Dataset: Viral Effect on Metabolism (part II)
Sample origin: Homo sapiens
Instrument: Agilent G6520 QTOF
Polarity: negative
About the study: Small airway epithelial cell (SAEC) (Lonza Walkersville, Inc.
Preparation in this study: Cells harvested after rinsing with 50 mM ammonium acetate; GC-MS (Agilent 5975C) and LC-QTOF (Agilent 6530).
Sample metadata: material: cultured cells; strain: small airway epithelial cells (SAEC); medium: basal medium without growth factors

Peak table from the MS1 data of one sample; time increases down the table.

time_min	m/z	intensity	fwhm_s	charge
5.23	248.049	1.4e3	10	-
5.23	194.939	1.2e3	39	-
5.23	583.338	1.0e3	23	-
5.23	318.145	9.7e2	10	-
5.25	360.116	2.0e3	21	-
5.25	301.070	1.2e3	24	-
5.25	188.039	9.7e2	12	-
5.26	304.065	1.3e3	24	-
5.26	287.098	1.0e3	12	-
5.28	1167.701	2.0e3	21	1
5.28	263.043	1.9e3	13	-
5.28	430.973	1.8e3	145	-
5.28	255.025	1.4e3	15	-
5.30	311.168	1.1e3	49	-
5.31	836.542	2.6e3	15	1
5.31	834.525	2.0e3	16	1
5.31	345.088	1.8e3	23	-
5.31	344.980	1.4e3	23	-
5.31	192.069	1.2e3	48	-
5.31	571.286	1.1e3	9	1
5.31	262.072	1.1e3	45	-
5.33	394.974	1.9e3	247	-
5.33	283.086	1.5e3	25	-
5.33	730.948	1.0e3	10	-
5.35	344.986	1.4e3	12	-
5.35	127.051	1.4e3	38	-
5.36	339.033	2.3e3	40	-
5.36	598.307	1.5e3	19	-
5.36	774.558	1.3e3	13	-
5.36	257.046	1.2e3	21	-
5.36	316.060	1.1e3	16	-
5.36	173.957	1.0e3	148	-
5.36	293.096	9.6e2	25	-
5.38	205.056	1.5e3	15	-
5.38	448.262	9.8e2	103	-
5.40	234.046	1.0e3	12	-
5.41	772.546	1.5e3	18	1
5.41	248.050	1.4e3	16	-
5.41	327.016	1.3e3	10	-
5.41	307.014	1.2e3	23	-
